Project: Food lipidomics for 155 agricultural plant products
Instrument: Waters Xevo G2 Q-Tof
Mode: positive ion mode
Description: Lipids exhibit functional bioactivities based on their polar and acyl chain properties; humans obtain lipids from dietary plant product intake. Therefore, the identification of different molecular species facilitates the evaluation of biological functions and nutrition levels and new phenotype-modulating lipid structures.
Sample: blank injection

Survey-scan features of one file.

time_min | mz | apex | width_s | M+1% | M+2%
13.20 | 216.025 | 3.6e2 | 1 | - | -
13.20 | 169.134 | 2.5e2 | 5 | - | -
13.20 | 251.189 | 1.7e2 | 2 | - | -
13.22 | 200.061 | 2.5e2 | 1 | - | -
13.25 | 207.160 | 4.3e2 | 2 | - | -
13.25 | 155.972 | 3.7e2 | 2 | - | -
13.25 | 215.021 | 2.2e2 | 1 | - | -
13.26 | 128.107 | 1.9e2 | 1 | - | -
13.26 | 103.956 | 3.0e2 | 2 | - | -
13.28 | 155.976 | 4.4e2 | 4 | - | -
13.29 | 169.136 | 2.2e2 | 3 | - | -
13.29 | 186.045 | 1.9e2 | 4 | - | -
13.29 | 182.987 | 3.3e2 | 2 | - | -
13.31 | 190.951 | 2.4e2 | 2 | - | -
13.31 | 279.087 | 2.3e2 | 4 | - | -
13.31 | 153.128 | 1.6e2 | 2 | - | -
13.32 | 215.025 | 3.1e2 | 2 | - | -
13.33 | 182.983 | 3.9e2 | 2 | - | -
13.33 | 153.074 | 3.6e2 | 1 | - | -
13.33 | 128.107 | 1.8e2 | 2 | - | -
13.34 | 251.188 | 2.8e2 | 2 | - | -
13.35 | 146.984 | 5.1e2 | 2 | - | -
13.35 | 183.142 | 1.9e2 | 2 | - | -
13.35 | 207.162 | 1.9e2 | 5 | - | -
13.35 | 197.006 | 4.4e2 | 3 | - | -
13.36 | 103.955 | 5.3e2 | 1 | - | -
13.37 | 217.101 | 2.1e2 | 1 | - | -
13.37 | 182.984 | 4.0e2 | 1 | - | -
13.37 | 215.019 | 2.2e2 | 2 | - | -
13.38 | 188.947 | 3.0e2 | 1 | - | -
13.38 | 155.971 | 1.8e2 | 3 | - | -
13.40 | 182.982 | 3.2e2 | 3 | - | -
13.40 | 391.275 | 3.0e2 | 1 | - | -
13.41 | 129.105 | 3.4e2 | 1 | - | -
13.41 | 197.003 | 5.1e2 | 5 | - | -
13.41 | 103.959 | 2.3e2 | 2 | - | -
13.42 | 215.024 | 2.1e2 | 2 | - | -
13.43 | 167.107 | 4.0e2 | 2 | - | -
13.43 | 391.295 | 1.7e2 | 2 | - | -
13.43 | 171.146 | 5.1e2 | 2 | - | -
13.44 | 155.975 | 2.8e2 | 4 | - | -
13.45 | 169.133 | 2.4e2 | 3 | - | -
13.46 | 151.099 | 1.7e2 | 2 | - | -
13.46 | 170.135 | 2.0e2 | 3 | - | -
13.47 | 151.124 | 3.0e2 | 2 | - | -
13.47 | 171.135 | 2.5e2 | 2 | - | -
13.48 | 103.956 | 3.3e2 | 5 | - | -
13.48 | 215.025 | 1.6e2 | 2 | - | -
13.48 | 170.129 | 5.9e2 | 9 | - | -
13.48 | 183.149 | 1.7e2 | 2 | - | -
13.49 | 190.953 | 4.2e2 | 2 | - | -
13.49 | 205.068 | 1.6e2 | 2 | - | -
13.49 | 169.130 | 3.4e2 | 2 | - | -
13.50 | 190.963 | 4.1e2 | 2 | - | -
13.50 | 129.102 | 1.9e2 | 2 | - | -
13.51 | 188.955 | 5.8e2 | 2 | - | -
13.51 | 103.952 | 2.4e2 | 2 | - | -
13.52 | 169.130 | 5.3e2 | 2 | - | -
13.53 | 318.141 | 2.0e2 | 2 | - | -
13.55 | 279.095 | 2.0e2 | 2 | - | -
13.56 | 128.106 | 2.2e2 | 3 | - | -
13.56 | 198.158 | 2.2e2 | 2 | - | -
13.57 | 129.099 | 2.1e2 | 3 | - | -
13.58 | 182.985 | 3.1e2 | 3 | - | -
13.61 | 207.158 | 2.4e2 | 2 | - | -
13.61 | 169.137 | 2.6e2 | 5 | - | -
13.63 | 251.186 | 1.7e2 | 2 | - | -
13.64 | 169.131 | 3.0e2 | 3 | - | -
13.64 | 194.119 | 2.1e2 | 2 | - | -
13.65 | 190.961 | 3.8e2 | 3 | - | -
13.65 | 169.134 | 3.0e2 | 6 | - | -
13.65 | 128.108 | 2.2e2 | 2 | - | -
13.65 | 391.284 | 1.9e2 | 4 | - | -
13.67 | 171.152 | 5.4e2 | 6 | - | -
13.67 | 129.103 | 2.3e2 | 2 | - | -
13.68 | 170.131 | 3.2e2 | 2 | - | -
13.68 | 279.092 | 2.4e2 | 1 | - | -
13.69 | 199.172 | 1.9e2 | 2 | - | -
13.69 | 198.157 | 1.6e2 | 3 | - | -
13.70 | 146.119 | 1.8e2 | 2 | - | -
13.70 | 147.934 | 5.1e2 | 2 | - | -
13.70 | 183.147 | 2.4e2 | 1 | - | -
13.72 | 196.997 | 4.0e2 | 2 | - | -
13.72 | 139.125 | 1.7e2 | 1 | - | -
13.73 | 215.018 | 1.8e2 | 2 | - | -
13.74 | 182.987 | 3.4e2 | 8 | - | -
13.74 | 156.139 | 2.2e2 | 2 | - | -
13.75 | 155.113 | 5.3e2 | 2 | - | -
13.75 | 128.107 | 1.9e2 | 2 | - | -
13.76 | 279.086 | 1.7e2 | 2 | - | -
13.76 | 183.154 | 1.8e2 | 2 | - | -
13.77 | 155.973 | 3.1e2 | 2 | - | -
13.77 | 195.125 | 2.0e2 | 2 | - | -
13.78 | 391.281 | 2.6e2 | 3 | - | -
13.79 | 170.126 | 3.8e2 | 3 | - | -
13.79 | 207.155 | 1.9e2 | 4 | - | -
13.79 | 155.976 | 2.6e2 | 2 | - | -
13.80 | 199.169 | 1.7e2 | 4 | - | -
13.81 | 197.001 | 4.9e2 | 4 | - | -
13.81 | 155.115 | 4.8e2 | 2 | - | -
